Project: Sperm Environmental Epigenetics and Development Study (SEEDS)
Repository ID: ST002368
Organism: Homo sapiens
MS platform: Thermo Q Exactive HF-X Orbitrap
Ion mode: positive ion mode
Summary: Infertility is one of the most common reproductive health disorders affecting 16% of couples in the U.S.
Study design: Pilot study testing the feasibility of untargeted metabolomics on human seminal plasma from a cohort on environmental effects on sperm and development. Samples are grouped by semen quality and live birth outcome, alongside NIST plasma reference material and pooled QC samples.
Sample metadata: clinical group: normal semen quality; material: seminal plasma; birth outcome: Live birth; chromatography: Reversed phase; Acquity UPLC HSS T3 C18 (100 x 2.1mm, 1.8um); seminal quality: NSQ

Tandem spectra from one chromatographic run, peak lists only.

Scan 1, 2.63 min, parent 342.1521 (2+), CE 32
m/z	rel. int.
70.066	186
72.081	117
84.045	83
110.072	120
112.087	158
115.087	129
129.103	73
183.112	274
201.123	246
211.108	94
241.129	96
342.153	749
385.223	84
416.180	91
532.271	260
643.294	85
661.316	1000
662.321	259

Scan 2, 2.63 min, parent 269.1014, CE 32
m/z	rel. int.
60.045	36
136.062	949
137.065	1000
165.056	42
182.081	98
223.107	30

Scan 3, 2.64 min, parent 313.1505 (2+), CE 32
m/z	rel. int.
60.045	206
70.065	281
72.081	335
84.044	541
102.055	172
112.087	144
115.086	90
130.050	149
157.108	233
183.113	1000
211.108	109
299.062	316
367.208	156
369.188	106
381.690	96
397.183	382
415.195	156
425.205	117

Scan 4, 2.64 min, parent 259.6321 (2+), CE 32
m/z	rel. int.
70.065	239
72.081	270
85.028	206
88.039	309
112.087	184
127.087	269
130.050	103
142.088	135
148.062	137
152.071	252
175.103	120
187.108	815
242.114	163
286.153	183
287.135	126
304.161	1000
305.167	103
403.232	206

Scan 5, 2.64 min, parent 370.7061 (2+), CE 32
m/z	rel. int.
84.081	94
86.096	410
87.056	163
110.071	996
129.102	291
155.094	163
230.152	87
249.101	168
266.126	221
296.647	90
302.790	78
305.160	115
314.166	223
348.191	81
353.185	114
362.191	186
367.172	91
370.705	1000

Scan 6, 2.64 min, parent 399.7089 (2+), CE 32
m/z	rel. int.
84.045	164
84.081	154
102.055	88
110.071	1000
129.102	305
130.050	225
147.077	243
167.092	62
195.086	287
216.134	103
241.081	62
258.109	48
290.161	103
308.172	70
317.665	52
377.196	50
391.199	62
399.708	872

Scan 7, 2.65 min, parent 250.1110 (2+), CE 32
m/z	rel. int.
69.070	97
86.096	1000
87.099	33
88.039	26
110.071	419
156.077	696
157.078	29
185.055	23
186.021	24
253.093	59
271.103	109
351.097	28
368.121	57
369.107	36
386.130	278
387.135	40

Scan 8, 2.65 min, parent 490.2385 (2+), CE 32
m/z	rel. int.
72.081	381
74.060	875
84.045	785
84.081	542
101.071	420
106.050	723
119.081	806
129.102	583
175.071	392
193.082	1000
195.077	321
216.099	364
230.115	736
473.229	252
481.725	307
490.245	420
572.302	321
787.390	263

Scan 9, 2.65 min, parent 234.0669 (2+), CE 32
m/z	rel. int.
70.065	424
74.006	376
84.044	319
114.055	148
116.070	1000
120.011	501
122.027	270
130.050	272
145.049	219
150.555	338
152.107	381
170.118	550
173.557	330
188.129	270
198.113	899
216.123	125
219.078	227
251.070	156

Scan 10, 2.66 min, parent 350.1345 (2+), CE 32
m/z	rel. int.
74.060	130
84.045	1000
84.081	154
88.039	83
101.071	103
102.055	158
110.071	525
129.102	202
130.050	111
181.061	165
221.097	99
227.067	101
270.139	102
284.670	106
345.492	150
350.135	127
404.708	235
431.273	124

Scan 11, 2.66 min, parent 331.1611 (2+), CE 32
m/z	rel. int.
70.065	189
72.081	408
84.045	667
102.055	584
112.087	148
129.103	230
130.051	267
138.091	114
148.060	166
157.109	206
183.113	1000
304.149	161
367.210	399
397.183	348
415.200	122
433.206	218
468.253	209
496.255	246

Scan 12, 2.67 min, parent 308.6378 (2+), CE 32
m/z	rel. int.
70.029	324
70.065	1000
74.023	95
88.040	83
112.088	67
116.071	696
251.598	269
252.102	47
255.107	110
272.134	107
300.126	72
315.178	60
386.203	90
387.160	281
473.209	59
484.182	50
501.216	266
502.195	258

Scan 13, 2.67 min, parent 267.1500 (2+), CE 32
m/z	rel. int.
70.066	54
84.044	92
84.081	121
86.097	89
106.050	145
129.102	506
136.038	53
136.062	1000
198.125	57
209.092	75
226.118	214
242.422	165
244.129	226
248.980	54
285.016	67
339.200	59
357.216	155
462.255	166

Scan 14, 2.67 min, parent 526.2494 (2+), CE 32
m/z	rel. int.
84.044	95
84.081	50
101.071	72
110.071	250
129.102	64
181.060	36
197.104	32
227.067	55
284.670	65
355.124	41
404.708	35
431.273	113
481.727	43
490.732	41
517.244	38
517.739	41
526.250	1000
568.333	72

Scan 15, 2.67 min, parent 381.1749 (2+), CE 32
m/z	rel. int.
60.045	364
70.065	609
86.060	276
116.070	297
141.066	489
175.119	821
183.077	384
200.103	487
228.098	709
304.162	900
329.145	395
357.657	432
372.168	366
372.664	1000
373.160	319
381.176	661
433.202	290
534.252	821

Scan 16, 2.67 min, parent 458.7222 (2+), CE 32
m/z	rel. int.
70.065	736
72.081	607
84.045	93
84.081	278
101.072	64
110.071	168
129.102	576
159.077	86
187.071	79
239.151	81
240.134	150
262.141	123
371.155	66
458.723	1000
527.246	102
546.294	63
636.788	187
637.282	184

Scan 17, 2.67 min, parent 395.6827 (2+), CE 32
m/z	rel. int.
72.081	571
84.044	461
84.081	293
101.071	173
102.055	196
129.102	1000
134.045	165
181.061	195
199.072	107
227.066	189
239.150	229
240.134	324
262.139	350
337.151	316
355.161	439
372.188	174
373.173	392
390.198	181

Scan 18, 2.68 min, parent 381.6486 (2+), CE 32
m/z	rel. int.
60.045	455
70.065	733
84.045	381
86.060	339
113.071	312
141.066	531
175.119	880
183.077	425
200.103	563
228.097	640
304.161	1000
329.144	346
357.657	422
372.172	293
372.662	956
373.166	333
433.203	302
534.251	736

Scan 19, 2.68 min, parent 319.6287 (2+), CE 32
m/z	rel. int.
70.065	261
72.081	175
84.045	743
84.080	375
102.055	406
110.071	770
129.102	715
130.050	265
136.075	214
144.066	207
148.060	785
156.077	1000
172.060	258
216.032	382
218.868	305
386.210	214
501.240	192
616.266	377

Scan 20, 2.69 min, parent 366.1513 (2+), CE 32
m/z	rel. int.
70.029	266
70.065	1000
87.055	79
88.039	376
112.087	65
116.071	797
138.055	316
168.066	121
185.055	150
255.109	106
272.134	85
308.631	83
309.116	96
386.206	116
501.236	219
502.209	105
616.240	137
617.225	68

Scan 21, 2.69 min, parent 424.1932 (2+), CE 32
m/z	rel. int.
72.081	346
84.044	285
84.081	204
96.045	104
101.071	138
102.055	381
124.039	229
129.102	563
141.066	743
159.076	1000
187.071	598
239.150	165
240.134	226
262.140	273
355.161	102
373.173	153
390.199	105
661.315	366

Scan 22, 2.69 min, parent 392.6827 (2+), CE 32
m/z	rel. int.
70.065	55
72.081	113
88.039	52
102.055	45
110.071	818
112.087	65
156.077	512
187.108	220
239.151	69
241.130	64
267.109	47
335.169	356
335.670	95
369.680	73
371.205	49
392.683	1000
486.267	51
629.290	72

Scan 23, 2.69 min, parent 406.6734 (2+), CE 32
m/z	rel. int.
72.081	275
84.044	380
84.081	166
101.071	112
102.055	333
129.102	434
239.151	123
240.134	165
262.140	138
267.059	117
342.154	103
355.161	224
373.175	101
397.668	892
398.168	332
406.673	1000
435.233	136
772.339	98

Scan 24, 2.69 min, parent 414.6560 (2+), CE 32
m/z	rel. int.
84.044	263
84.081	210
102.055	160
226.103	360
226.598	167
283.616	337
284.110	238
292.621	353
327.135	128
339.132	316
339.628	205
348.137	433
348.637	138
350.134	363
396.646	163
405.651	1000
406.150	379
414.656	694

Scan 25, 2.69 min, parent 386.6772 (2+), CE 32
m/z	rel. int.
72.081	729
84.044	317
84.081	342
101.071	119
129.102	1000
134.045	184
181.061	147
226.119	104
227.066	103
239.150	199
240.134	316
258.145	115
262.140	334
337.150	307
355.161	474
372.188	171
373.172	391
390.198	168

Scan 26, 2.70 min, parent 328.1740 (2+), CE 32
m/z	rel. int.
84.044	380
84.081	174
86.096	77
102.055	178
110.071	493
129.102	447
156.077	766
190.619	57
195.076	63
254.648	60
269.161	111
296.166	75
310.163	47
310.658	68
319.169	1000
319.670	312
397.257	48
482.262	55

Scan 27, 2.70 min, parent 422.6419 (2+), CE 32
m/z	rel. int.
70.029	394
72.081	250
84.044	584
84.081	757
102.055	381
129.102	409
155.082	221
291.601	211
300.608	251
335.118	237
347.118	361
358.122	278
362.123	269
404.632	584
405.128	277
413.637	1000
414.137	308
422.641	318

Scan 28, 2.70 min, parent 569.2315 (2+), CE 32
m/z	rel. int.
110.071	1000
138.066	47
164.118	112
209.140	347
216.098	39
217.081	34
237.135	216
244.092	34
253.093	56
452.683	102
516.711	134
517.211	52
560.230	49
560.724	67
569.232	735
652.266	47
668.229	36
901.329	78

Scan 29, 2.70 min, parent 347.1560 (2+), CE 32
m/z	rel. int.
60.045	171
70.065	180
84.044	1000
84.080	187
86.096	149
102.055	805
110.071	147
115.087	196
129.102	322
130.050	702
148.060	977
231.097	143
241.081	197
299.137	465
316.160	245
329.145	150
518.256	148
546.251	398

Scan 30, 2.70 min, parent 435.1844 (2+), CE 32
m/z	rel. int.
84.045	95
84.081	93
96.044	47
102.055	144
124.039	88
129.102	155
141.066	290
159.076	327
187.071	172
239.150	48
324.078	138
324.163	55
342.150	107
435.183	1000
546.286	63
550.260	86
568.261	83
683.300	155

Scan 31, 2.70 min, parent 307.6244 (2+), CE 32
m/z	rel. int.
69.070	90
86.096	1000
87.100	41
110.071	467
111.075	21
156.076	44
236.067	21
245.116	22
253.093	95
271.103	185
307.621	23
340.124	38
368.121	74
386.130	73
483.145	46
484.145	22
501.157	259
502.158	54

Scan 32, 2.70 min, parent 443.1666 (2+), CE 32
m/z	rel. int.
84.045	102
84.081	93
102.055	117
110.071	133
141.066	147
159.076	159
187.072	107
226.103	138
283.616	173
284.111	109
292.622	132
350.136	267
350.637	83
376.646	242
377.146	86
385.654	122
434.162	77
443.167	1000

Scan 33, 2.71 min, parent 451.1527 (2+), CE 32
m/z	rel. int.
70.029	123
84.045	362
84.081	512
102.055	391
124.039	180
129.102	401
141.065	490
159.077	673
187.072	550
262.139	154
335.114	159
358.120	243
384.634	367
399.146	171
433.139	133
436.092	157
442.143	287
451.151	1000

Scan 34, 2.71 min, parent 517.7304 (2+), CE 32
m/z	rel. int.
84.044	546
84.081	416
102.055	436
110.072	530
112.087	385
129.102	644
136.076	1000
187.107	333
251.112	431
252.116	378
268.140	642
269.142	694
287.143	405
403.227	630
415.190	329
416.198	908
455.242	524
517.724	708

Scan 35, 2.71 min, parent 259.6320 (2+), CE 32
m/z	rel. int.
70.065	234
72.081	244
84.044	204
84.081	144
85.028	1000
88.039	230
99.044	286
117.055	158
127.086	174
146.027	384
148.062	153
152.071	154
183.912	179
187.108	693
201.075	198
286.151	158
304.161	784
403.227	150

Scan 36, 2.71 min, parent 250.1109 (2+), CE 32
m/z	rel. int.
55.055	119
70.065	250
72.081	124
84.044	128
85.029	619
98.024	117
110.024	144
110.071	594
112.087	211
152.070	388
156.077	404
159.583	109
168.587	112
186.023	125
191.038	128
204.052	364
250.110	1000
276.629	148

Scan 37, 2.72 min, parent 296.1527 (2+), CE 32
m/z	rel. int.
60.045	293
84.044	594
84.081	219
86.096	486
88.040	65
102.055	135
106.050	1000
129.102	910
198.124	85
226.119	196
244.130	144
278.142	65
337.151	111
355.161	226
440.252	147
450.238	71
468.244	246
469.243	60

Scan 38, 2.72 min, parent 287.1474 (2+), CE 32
m/z	rel. int.
60.045	353
84.044	525
84.081	270
86.096	518
88.039	89
106.050	1000
129.102	964
130.106	49
198.124	66
226.119	195
244.129	110
278.141	49
319.140	49
337.151	122
355.161	207
440.250	130
450.235	59
468.245	184

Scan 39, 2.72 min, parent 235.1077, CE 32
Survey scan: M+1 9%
m/z	rel. int.
70.065	1000
235.112	125

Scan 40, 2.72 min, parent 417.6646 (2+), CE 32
m/z	rel. int.
72.081	136
84.044	320
84.081	165
129.102	136
267.057	129
324.165	130
337.153	160
354.631	95
390.623	112
399.630	239
408.149	119
408.642	273
409.145	107
417.664	1000
435.233	206
568.268	257
679.307	101
812.339	225

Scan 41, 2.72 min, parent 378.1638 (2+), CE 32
m/z	rel. int.
72.081	585
84.044	342
84.081	198
88.039	99
129.102	1000
134.045	85
181.061	179
222.124	116
226.119	114
227.067	101
240.134	414
284.086	83
337.150	366
355.161	371
373.171	594
374.173	73
454.233	81
529.255	71

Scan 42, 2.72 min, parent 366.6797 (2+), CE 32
m/z	rel. int.
72.081	303
84.045	306
84.081	119
96.044	116
101.071	134
102.055	398
124.039	230
129.102	283
130.086	111
141.066	749
147.113	182
159.077	1000
187.071	487
257.161	151
258.145	279
275.171	115
431.261	108
546.289	534

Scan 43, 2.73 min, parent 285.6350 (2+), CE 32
m/z	rel. int.
60.081	78
70.065	83
72.081	60
84.044	341
84.081	63
85.029	838
106.050	60
110.071	311
125.023	468
129.102	105
143.034	65
144.102	71
156.077	179
209.045	1000
227.055	330
268.980	109
285.635	303
387.195	67

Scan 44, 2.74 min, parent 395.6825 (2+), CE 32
m/z	rel. int.
72.081	580
84.045	536
84.081	213
101.071	149
102.055	202
129.102	1000
134.045	163
181.062	234
239.149	210
240.134	362
262.140	356
284.087	104
337.152	261
355.162	597
372.187	162
373.176	484
383.156	157
390.199	173

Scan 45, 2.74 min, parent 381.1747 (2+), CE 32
m/z	rel. int.
60.045	103
70.065	170
72.081	142
84.045	103
84.081	124
88.040	158
110.071	1000
129.103	112
209.139	150
234.087	193
237.136	114
253.094	85
262.080	262
280.090	271
319.137	145
329.494	77
372.665	89
377.177	124

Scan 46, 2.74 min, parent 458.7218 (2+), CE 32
m/z	rel. int.
70.065	1000
72.081	857
84.045	194
84.081	386
101.071	133
110.072	558
129.102	929
159.077	127
187.074	86
240.136	205
244.131	85
262.139	121
371.168	90
450.215	108
458.722	758
637.273	186
637.772	125
847.393	120

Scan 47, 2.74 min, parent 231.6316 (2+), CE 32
m/z	rel. int.
60.045	244
70.029	548
74.024	133
84.081	288
86.097	360
88.039	86
106.050	475
129.102	1000
130.106	49
165.113	65
197.165	56
198.125	129
226.119	182
242.189	62
244.129	203
260.197	84
347.229	284
357.212	57

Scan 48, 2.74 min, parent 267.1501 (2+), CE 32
m/z	rel. int.
84.081	221
86.097	170
106.050	106
129.102	1000
130.106	50
198.123	259
226.118	393
244.129	566
260.198	133
267.150	50
312.192	49
329.220	64
339.201	115
340.189	62
347.228	61
357.212	299
462.255	375
463.260	89

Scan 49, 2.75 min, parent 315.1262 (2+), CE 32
m/z	rel. int.
84.044	612
102.055	441
129.067	189
212.597	188
218.081	321
227.602	193
235.601	191
275.121	173
282.113	297
282.604	356
291.115	977
291.619	248
297.117	318
297.609	191
301.057	240
306.121	1000
306.618	498
315.124	656

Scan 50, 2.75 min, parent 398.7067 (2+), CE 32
m/z	rel. int.
70.029	44
79.216	47
79.364	42
84.044	112
84.081	109
86.096	69
110.071	1000
111.074	48
129.102	99
147.077	44
155.093	74
167.238	45
178.567	40
249.100	54
355.129	145
381.193	59
398.707	596
659.339	62

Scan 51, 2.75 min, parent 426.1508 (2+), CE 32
m/z	rel. int.
70.029	54
84.044	53
88.039	36
102.055	52
110.072	35
119.048	54
130.050	159
136.076	1000
138.055	50
148.060	184
217.083	109
233.093	33
245.076	53
262.071	48
263.087	821
279.098	248
408.140	36
426.150	414

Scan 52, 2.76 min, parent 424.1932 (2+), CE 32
m/z	rel. int.
72.081	357
84.045	505
84.081	553
86.097	182
101.071	175
102.056	428
110.072	510
124.040	180
129.103	1000
141.066	701
159.077	864
187.071	543
239.152	169
240.134	288
262.140	264
373.178	171
418.547	191
661.314	381

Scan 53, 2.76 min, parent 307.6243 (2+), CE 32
m/z	rel. int.
69.070	93
70.066	39
84.044	54
86.097	1000
87.100	43
110.072	425
145.103	40
156.075	66
174.038	96
175.040	132
245.115	86
253.094	59
271.104	154
275.115	64
284.123	67
299.127	45
386.130	74
501.159	268

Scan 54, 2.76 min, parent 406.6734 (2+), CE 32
m/z	rel. int.
72.081	187
84.045	324
84.081	203
101.071	90
102.055	272
129.102	428
136.076	276
227.064	143
239.150	135
240.134	162
262.138	121
337.151	128
355.158	162
397.668	667
398.166	253
406.673	1000
435.231	120
772.346	111

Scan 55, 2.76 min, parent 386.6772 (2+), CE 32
m/z	rel. int.
72.081	510
84.044	231
84.081	286
86.096	123
101.071	141
129.102	1000
134.045	143
181.061	149
226.120	111
227.067	152
239.151	187
240.135	288
262.139	275
337.150	437
355.161	284
372.188	161
373.173	354
390.198	170

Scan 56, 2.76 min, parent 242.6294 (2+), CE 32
m/z	rel. int.
60.045	388
86.097	465
104.107	156
110.072	340
128.107	101
156.077	498
173.129	1000
183.912	413
196.920	72
201.922	100
220.119	158
221.103	168
227.937	112
229.004	85
248.114	201
249.099	382
266.125	175
267.109	386

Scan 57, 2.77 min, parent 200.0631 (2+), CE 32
m/z	rel. int.
86.097	160
98.096	101
116.054	113
121.046	54
129.045	84
141.560	60
143.558	56
151.555	148
154.043	55
154.086	70
154.158	96
155.557	143
156.051	73
164.563	1000
165.062	173
173.568	498
183.913	329
201.923	121

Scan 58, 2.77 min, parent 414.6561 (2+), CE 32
m/z	rel. int.
84.045	272
84.081	289
88.039	151
110.072	236
226.103	324
226.597	150
283.614	183
284.110	140
292.620	143
339.133	451
339.626	384
348.138	539
348.635	178
396.646	245
397.142	196
405.651	1000
406.149	415
414.657	562

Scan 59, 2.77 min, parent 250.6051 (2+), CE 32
m/z	rel. int.
84.081	138
183.096	147
186.021	333
188.970	166
199.092	279
202.088	143
204.051	513
205.045	243
206.980	247
218.082	920
218.584	238
219.606	167
226.594	268
227.086	634
235.600	1000
236.103	235
236.993	185
250.605	280

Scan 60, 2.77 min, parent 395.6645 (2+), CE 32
m/z	rel. int.
72.081	470
84.045	323
84.081	233
101.071	160
102.055	193
129.102	1000
134.045	138
181.061	210
199.072	170
227.067	249
239.150	228
240.134	308
262.139	324
337.151	390
355.162	309
372.189	204
373.173	385
390.198	205

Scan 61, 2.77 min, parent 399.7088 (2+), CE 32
m/z	rel. int.
84.045	219
84.081	161
102.055	87
110.071	1000
129.102	323
130.050	229
147.077	240
167.092	61
195.086	304
216.133	116
241.081	61
258.108	68
290.162	98
317.670	49
377.195	62
390.701	58
391.198	63
399.709	972

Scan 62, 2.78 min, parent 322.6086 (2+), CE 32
m/z	rel. int.
72.081	402
84.044	883
84.080	441
85.028	457
87.044	601
102.055	325
110.072	371
112.112	1000
129.103	799
129.138	885
140.069	262
145.051	251
146.056	256
171.065	256
218.867	409
226.119	393
258.862	359
308.899	339

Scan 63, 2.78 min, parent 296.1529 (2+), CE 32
m/z	rel. int.
60.045	275
84.044	582
84.081	176
85.651	118
86.096	445
91.434	113
102.056	147
106.050	1000
129.102	779
131.885	123
226.120	271
265.022	188
273.295	129
281.052	646
299.061	806
355.163	156
468.239	226
469.237	124

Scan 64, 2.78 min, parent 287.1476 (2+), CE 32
m/z	rel. int.
60.045	349
70.066	139
84.044	680
84.081	213
86.096	617
106.050	975
112.086	115
129.102	1000
175.120	129
198.121	118
221.630	124
225.642	111
226.117	168
230.635	765
337.158	115
355.162	216
440.252	198
468.248	202

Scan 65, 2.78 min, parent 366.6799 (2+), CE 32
m/z	rel. int.
70.029	143
70.065	180
84.044	213
84.081	244
86.096	139
88.040	175
102.056	98
110.071	150
116.071	94
129.102	281
138.055	1000
141.065	140
159.078	104
168.065	426
186.077	101
204.088	111
307.165	104
501.227	86

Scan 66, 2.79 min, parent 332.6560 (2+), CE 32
m/z	rel. int.
70.065	178
84.081	446
88.039	113
110.071	270
127.087	194
129.102	663
134.045	184
155.082	138
176.082	204
221.103	544
226.158	111
249.098	539
266.138	235
275.144	149
306.120	315
323.648	99
332.656	1000
416.215	162

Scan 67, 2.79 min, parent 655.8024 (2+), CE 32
m/z	rel. int.
101.071	56
110.071	221
129.102	172
130.086	81
147.113	124
221.105	26
241.084	51
244.130	31
245.116	36
258.110	28
262.140	114
333.178	43
369.139	41
582.747	41
635.238	45
646.792	72
647.295	58
655.803	1000

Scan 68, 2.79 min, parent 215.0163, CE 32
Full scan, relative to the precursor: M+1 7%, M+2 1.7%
m/z	rel. int.
72.080	26
84.044	23
84.080	54
84.959	16
154.942	25
168.925	21
184.914	22
196.919	45
215.016	1000

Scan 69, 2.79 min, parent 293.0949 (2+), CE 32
m/z	rel. int.
84.044	985
102.055	510
130.050	132
183.060	506
197.058	114
205.571	535
206.064	1000
206.564	178
220.061	214
228.574	860
229.073	169
261.579	540
262.076	231
270.585	174
275.575	128
284.090	970
284.586	484
293.095	204

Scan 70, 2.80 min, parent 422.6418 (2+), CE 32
m/z	rel. int.
72.081	373
84.044	723
84.081	759
88.040	179
102.056	368
110.072	950
129.102	490
199.109	166
338.108	187
347.118	316
356.111	182
396.127	231
404.633	483
405.128	331
409.075	177
413.638	1000
414.138	380
422.644	255

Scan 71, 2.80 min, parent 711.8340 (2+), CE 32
m/z	rel. int.
110.072	193
129.102	239
133.061	84
195.087	76
204.088	57
217.120	97
244.091	47
274.094	75
314.134	37
332.173	33
347.228	57
538.725	36
602.787	39
659.313	84
702.832	65
703.296	33
711.836	1000
1077.441	38

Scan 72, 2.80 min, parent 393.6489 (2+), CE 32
m/z	rel. int.
56.921	59
57.895	60
72.081	1000
78.168	72
84.045	141
84.081	112
88.437	87
104.899	76
110.072	511
129.103	114
140.181	62
156.077	187
243.109	86
253.092	102
271.103	184
407.670	71
438.622	67
687.233	90

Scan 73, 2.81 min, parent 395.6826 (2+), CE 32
m/z	rel. int.
72.081	477
84.044	391
84.081	275
101.071	226
102.055	177
129.102	1000
134.044	129
181.062	261
199.070	134
227.064	233
239.150	201
240.134	281
262.137	272
337.147	342
355.162	361
372.188	187
373.170	482
390.196	260

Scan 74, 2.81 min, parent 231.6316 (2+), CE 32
m/z	rel. int.
60.045	300
70.029	487
84.081	320
86.097	495
100.112	162
106.050	574
129.102	1000
183.912	732
186.025	153
198.911	156
199.943	317
213.921	273
217.954	352
347.232	330
423.500	170
